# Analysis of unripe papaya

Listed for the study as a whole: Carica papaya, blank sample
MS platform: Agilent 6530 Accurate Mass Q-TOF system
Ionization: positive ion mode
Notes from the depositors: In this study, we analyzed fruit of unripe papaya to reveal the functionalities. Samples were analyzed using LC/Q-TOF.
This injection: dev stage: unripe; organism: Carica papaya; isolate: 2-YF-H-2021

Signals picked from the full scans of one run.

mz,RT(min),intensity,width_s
424.277,26.51,6.9e3,4
422.273,26.52,1.3e5,4
117.091,26.52,5.2e3,3
405.245,26.52,4.9e3,4
387.147,26.58,3.0e4,4
109.999,26.59,6.2e3,4
418.186,26.59,4.9e3,4
388.151,26.59,7.3e3,4
239.127,26.62,6.7e3,226
127.072,26.66,8.1e3,290
149.022,26.96,6.0e3,7
177.053,26.96,1.2e4,5
223.095,26.97,5.3e3,6
387.178,27.01,9.3e3,10
302.303,27.06,2.1e4,5
327.006,27.20,2.1e4,7
329.003,27.22,2.0e4,7
110.008,27.28,7.3e3,193
393.283,27.53,5.0e3,6
219.194,27.62,3.4e4,5
236.220,27.63,1.1e4,5
107.070,27.63,1.9e4,6
433.238,27.75,6.3e3,5
520.336,27.75,7.7e3,5
415.208,27.76,2.4e4,5
432.235,27.77,2.3e4,5
446.250,27.77,6.7e3,5
129.126,27.99,1.2e4,6
111.116,28.00,7.2e3,5
520.336,28.10,5.3e4,5
432.236,28.47,1.1e4,5
415.209,28.47,9.8e3,5
496.336,28.48,4.5e3,5
285.153,28.61,4.5e3,7
199.168,28.61,3.0e4,7
111.116,28.62,2.1e4,7
497.339,28.90,1.0e4,6
496.336,28.91,3.7e4,6
231.157,28.95,1.6e4,5
304.298,29.12,4.8e4,5
223.062,29.21,5.1e3,6
297.080,29.22,5.9e3,5
330.335,29.35,3.3e4,5
270.313,29.40,8.5e3,6
515.364,29.44,5.2e3,7
200.199,29.46,5.3e3,5
493.852,29.50,4.7e3,7
493.350,29.52,7.5e3,7
471.338,29.59,1.1e4,7
522.353,29.64,9.2e3,6
449.826,29.68,6.8e3,7
449.324,29.69,1.4e4,7
267.158,29.79,1.0e4,6
427.311,29.79,1.7e4,7
405.298,29.88,1.5e4,7
405.800,29.89,6.5e3,7
748.537,29.99,8.1e3,7
704.511,30.07,8.6e3,7
404.277,30.08,8.2e3,5
418.292,30.09,4.8e3,5
337.214,30.10,4.6e3,5
660.484,30.18,8.5e3,7
616.459,30.30,9.1e3,5
402.356,30.33,1.4e4,6
239.129,30.40,6.0e3,11
572.437,30.40,1.0e4,7
207.174,30.41,6.3e3,7
226.217,30.47,1.2e4,6
528.413,30.50,1.2e4,6
267.173,30.53,6.8e3,6
279.232,30.56,1.7e4,6
239.127,30.59,5.6e3,3
484.384,30.62,1.2e4,7
440.354,30.72,1.4e4,6
396.329,30.81,1.3e4,7
327.076,30.83,1.0e4,6
372.344,30.89,4.5e3,6
352.303,30.91,9.4e3,7
308.277,30.95,7.3e3,7
291.250,30.96,4.8e3,7
247.225,31.01,4.9e3,7
284.329,31.12,1.2e4,8
332.328,31.12,1.5e4,5
435.292,31.12,5.0e3,5
452.319,31.13,1.9e5,6
295.224,31.21,2.3e4,6
277.214,31.21,6.4e3,5
296.228,31.47,5.4e3,5
295.224,31.49,2.5e4,5
277.214,31.49,6.2e3,5
358.365,31.49,5.1e4,5
298.178,31.61,6.2e3,6
295.224,31.67,8.2e3,5
293.172,31.74,7.3e3,5
330.262,31.77,5.1e3,23
465.279,31.85,5.4e3,6
460.323,31.86,6.9e3,7
326.375,31.95,8.4e3,4
259.188,31.96,9.5e3,6
371.098,32.05,2.3e4,5
389.108,32.05,1.3e4,5
297.080,32.06,1.1e4,6
360.178,32.06,6.9e3,6
223.062,32.06,4.5e3,5
163.074,32.06,2.4e4,9
343.151,32.07,1.8e4,6
163.130,32.07,6.2e3,322
374.193,32.07,6.7e3,7
722.499,32.24,4.6e3,10
341.394,32.30,1.1e4,5
522.245,32.31,1.2e4,5
340.391,32.31,4.5e4,5
430.385,32.33,1.0e4,6
678.474,32.34,6.2e3,9
228.230,32.43,5.5e4,6
229.233,32.45,8.9e3,6
634.447,32.46,7.8e3,9
273.183,32.50,1.2e4,5
297.240,32.56,8.9e3,11
149.022,32.60,1.2e5,6
590.421,32.60,7.5e3,9
205.084,32.60,7.5e4,6
279.157,32.61,2.3e5,6
150.025,32.62,1.1e4,6
301.139,32.62,6.9e3,7
310.199,32.62,5.0e3,8
546.396,32.71,7.3e3,9
400.375,32.82,6.7e3,5
502.371,32.84,7.0e3,9
458.344,32.93,5.0e3,10
418.293,32.96,5.9e3,6
506.336,32.98,6.2e3,6
492.321,32.98,6.3e3,6
475.293,32.98,5.9e3,7
312.360,33.03,3.0e4,9
758.564,33.07,5.0e3,105
782.564,33.11,8.5e3,131
239.127,33.12,6.8e3,174
254.246,33.22,1.0e5,6
370.199,33.24,1.8e4,5
644.489,33.27,5.2e3,7
922.010,33.33,1.4e4,2
600.469,33.38,6.7e3,4
784.578,33.39,8.4e3,73
758.578,33.42,4.8e3,1
782.578,33.42,7.4e3,2
784.593,33.43,7.2e3,1
419.318,33.43,6.9e3,3
242.246,33.44,6.9e3,9
279.162,33.46,6.8e3,3
279.157,33.51,6.6e3,36
369.123,33.52,4.9e3,6
254.245,33.53,1.3e4,7
782.564,33.53,8.4e3,100
556.438,33.53,7.7e3,7
512.412,33.63,9.3e3,7
239.127,33.68,7.0e3,109
468.386,33.76,1.1e4,7
163.074,33.76,7.0e3,107
424.360,33.84,1.6e4,6
461.283,33.84,5.2e3,5
441.186,33.85,7.5e3,5
403.230,33.85,1.1e5,5
434.272,33.85,2.1e4,5
329.157,33.85,1.9e4,5
425.211,33.85,1.4e4,6
361.219,33.85,5.0e3,5
242.246,33.85,4.9e3,6
306.263,33.94,6.1e3,6
380.334,33.94,2.0e4,7
289.236,33.94,1.2e4,5
363.308,33.94,6.5e3,7
337.315,33.98,6.4e3,6
336.312,33.99,2.9e4,7
319.282,33.99,1.2e4,7
280.261,34.01,5.0e4,6
304.247,34.02,1.0e4,7
199.167,34.02,1.5e4,7
287.220,34.03,8.7e3,7
111.116,34.03,5.9e3,6
275.256,34.06,1.0e4,7
292.282,34.06,8.0e3,6
388.391,34.20,1.6e4,5
520.266,34.22,9.9e3,5
489.224,34.22,8.2e4,5
547.277,34.22,2.3e4,5
369.167,34.22,6.0e3,5
506.250,34.23,3.9e4,5
339.229,34.27,7.2e3,5
280.261,34.30,1.4e4,9
463.127,34.41,4.5e3,5
445.117,34.43,5.0e3,5
340.391,34.48,6.5e4,8
268.261,34.50,2.4e4,5
784.579,34.52,9.7e3,102
758.564,34.52,6.4e3,109
352.318,34.62,8.0e3,8
177.126,34.80,6.5e3,5
279.157,34.80,4.6e3,37
438.375,34.86,5.5e3,13
